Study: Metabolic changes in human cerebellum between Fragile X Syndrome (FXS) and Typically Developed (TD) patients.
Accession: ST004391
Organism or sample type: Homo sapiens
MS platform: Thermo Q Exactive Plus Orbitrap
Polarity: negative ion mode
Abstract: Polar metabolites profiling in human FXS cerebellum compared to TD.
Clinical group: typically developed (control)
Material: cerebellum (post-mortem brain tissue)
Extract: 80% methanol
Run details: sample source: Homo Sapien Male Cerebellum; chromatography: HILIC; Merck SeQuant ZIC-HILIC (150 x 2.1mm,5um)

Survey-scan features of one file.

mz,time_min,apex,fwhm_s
190.054,3.14,2.8e6,28
94.979,3.16,3.7e5,28
121.028,3.16,3.4e5,44
121.040,3.21,4.9e5,12
263.104,3.24,6.4e5,37
117.055,3.26,2.7e5,10
117.055,3.33,2.8e5,22
132.056,3.36,4.8e5,9
109.040,3.36,4.3e5,10
145.051,3.36,3.6e5,9
230.013,3.38,5.9e5,10
201.124,3.40,1.1e6,35
221.093,3.40,4.3e5,29
117.927,3.43,3.9e5,12
143.107,3.43,3.0e5,7
93.033,3.50,1.5e6,13
134.894,3.53,5.5e5,101
183.066,3.53,4.4e5,12
94.979,3.53,3.7e5,12
106.040,3.55,4.2e6,6
107.035,3.55,1.4e6,6
132.056,3.55,8.7e5,6
145.051,3.55,8.6e5,6
109.040,3.55,7.8e5,6
131.035,3.55,5.2e5,6
171.067,3.55,4.2e5,6
91.029,3.55,3.8e5,6
120.056,3.55,3.8e5,6
157.051,3.55,3.8e5,6
148.051,3.55,3.7e5,6
134.035,3.55,3.6e5,6
130.040,3.55,3.4e5,6
105.045,3.55,3.0e5,6
163.062,3.55,3.0e5,6
118.040,3.55,3.0e5,6
186.078,3.55,2.9e5,6
136.051,3.55,2.8e5,6
159.067,3.55,2.8e5,6
133.051,3.55,2.8e5,6
231.135,3.62,1.1e6,41
94.979,3.62,4.0e5,6
117.927,3.62,3.7e5,6
83.024,3.65,6.4e5,4
109.040,3.65,5.8e5,4
109.039,3.77,4.3e5,6
117.927,3.77,4.1e5,16
133.991,3.77,2.7e5,28
115.075,3.80,4.8e5,7
109.039,3.84,3.4e5,6
192.033,3.87,2.9e5,22
143.107,3.89,3.1e5,7
212.002,3.92,6.6e5,10
117.927,3.97,4.3e5,12
227.140,3.97,3.0e5,40
93.033,3.99,1.6e6,35
115.075,3.99,5.1e5,18
111.019,4.01,1.8e6,12
143.107,4.06,3.1e5,12
187.108,4.11,2.9e6,31
109.039,4.11,6.3e5,15
132.056,4.11,5.7e5,6
94.979,4.11,4.0e5,34
287.034,4.11,3.7e5,26
106.040,4.14,2.9e6,7
107.035,4.14,9.5e5,7
83.024,4.14,7.3e5,6
145.051,4.14,5.3e5,7
178.902,4.14,4.4e5,256
103.039,4.14,3.5e5,7
148.051,4.14,2.8e5,7
115.075,4.21,4.7e5,7
143.107,4.26,3.4e5,9
106.040,4.28,2.2e6,16
132.056,4.28,4.6e5,13
115.075,4.31,4.7e5,9
217.119,4.33,3.5e6,23
317.045,4.33,7.7e5,22
189.033,4.36,5.8e5,15
258.146,4.36,1.0e6,22
132.011,4.38,1.7e6,13
93.033,4.38,1.5e6,18
109.040,4.38,5.0e5,16
83.024,4.38,4.8e5,12
358.072,4.41,2.7e5,20
115.075,4.45,5.0e5,9
134.046,4.48,3.1e5,10
134.894,4.50,5.2e5,20
218.103,4.55,2.7e6,20
106.040,4.55,2.5e6,9
107.035,4.55,8.8e5,9
145.051,4.55,5.6e5,7
132.056,4.55,4.9e5,9
83.024,4.55,4.4e5,7
318.029,4.57,6.6e5,19
281.099,4.60,4.2e5,19
143.107,4.60,3.2e5,12
112.050,4.67,3.6e6,13
82.953,4.67,3.5e5,7
327.024,4.72,3.5e5,7
130.050,4.74,7.2e5,14
115.075,4.77,4.6e5,9
181.050,4.79,3.2e5,13
166.017,4.79,2.9e5,12
143.107,4.81,3.3e5,19
111.019,4.84,4.9e6,14
116.927,4.84,4.8e6,51
243.062,4.84,4.0e6,13
360.998,4.84,9.2e5,17
133.991,4.84,6.0e5,26
147.044,4.84,3.0e5,13
306.058,4.84,5.7e6,14
342.988,4.84,4.9e5,17
164.071,4.86,1.4e7,13
134.894,4.86,9.1e5,29
279.039,4.86,4.9e5,13
417.163,4.86,4.3e5,13
100.932,4.86,3.7e5,12
263.997,4.86,2.8e5,11
408.142,4.87,6.8e5,10
115.075,4.89,5.2e5,4
106.040,4.91,2.1e6,4
107.035,4.91,7.1e5,6
109.040,4.91,5.0e5,12
83.024,4.91,4.6e5,10
145.051,4.91,4.2e5,6
132.056,4.91,4.2e5,12
173.092,4.94,1.3e6,30
117.927,4.94,5.7e5,59
115.075,4.98,5.2e5,6
89.023,5.03,2.4e6,4
253.131,5.08,4.4e5,23
93.033,5.10,1.5e6,42
83.024,5.10,3.2e5,6
92.024,5.10,3.2e5,14
135.030,5.13,1.5e7,13
91.039,5.13,1.1e6,13
129.091,5.13,6.7e5,304
235.956,5.13,3.2e5,11
234.956,5.13,3.3e6,13
293.052,5.13,5.9e5,13
160.061,5.15,4.6e5,16
157.012,5.15,4.2e5,19
89.020,5.15,4.1e5,6
89.023,5.22,1.2e8,6
91.027,5.22,8.4e5,6
94.979,5.22,6.4e5,39
131.090,5.22,4.3e5,4
80.964,5.22,3.3e5,109
303.029,5.25,4.6e5,24
187.041,5.25,4.0e5,10
344.056,5.25,3.6e5,22
89.023,5.27,1.3e8,7
87.008,5.27,3.5e5,14
89.023,5.29,1.2e8,10
203.103,5.29,2.3e6,23
244.130,5.29,1.2e6,29
100.932,5.32,6.2e5,11
115.075,5.32,5.2e5,22
143.107,5.32,3.7e5,16
230.012,5.32,2.8e5,10
130.086,5.34,2.4e7,12
115.920,5.34,3.1e5,14
134.894,5.37,1.1e6,41
136.891,5.37,3.4e5,62
317.102,5.37,2.9e5,9
166.053,5.39,1.2e6,13
161.913,5.41,6.8e5,13
146.965,5.44,8.3e5,13
106.040,5.51,1.6e6,10
107.035,5.51,5.8e5,9
132.056,5.51,4.4e5,7
145.051,5.51,3.0e5,10
143.107,5.51,2.9e5,4
94.979,5.56,7.1e5,17
237.088,5.56,6.0e5,26
166.053,5.58,1.1e6,6
217.083,5.61,1.9e6,16
317.008,5.61,4.0e5,14
267.074,5.64,3.0e6,13
89.023,5.66,3.4e6,13
128.034,5.68,1.8e7,13
227.960,5.70,2.2e6,12
166.053,5.70,1.1e6,13
93.033,5.73,1.6e6,36
115.920,5.78,3.9e5,7
148.043,5.80,4.6e6,12
100.932,5.80,7.2e5,14
230.114,5.80,6.8e5,18
117.927,5.80,5.0e5,19
129.038,5.80,4.8e5,6
247.969,5.80,3.2e5,10
133.991,5.80,3.2e5,45
203.082,5.83,4.0e6,14
249.055,5.85,3.6e5,12
144.029,5.85,3.1e5,6
159.077,5.92,8.2e5,20
192.033,5.95,8.4e5,13
146.045,6.02,1.7e6,12
124.990,6.04,4.4e6,10
89.023,6.04,2.4e6,6
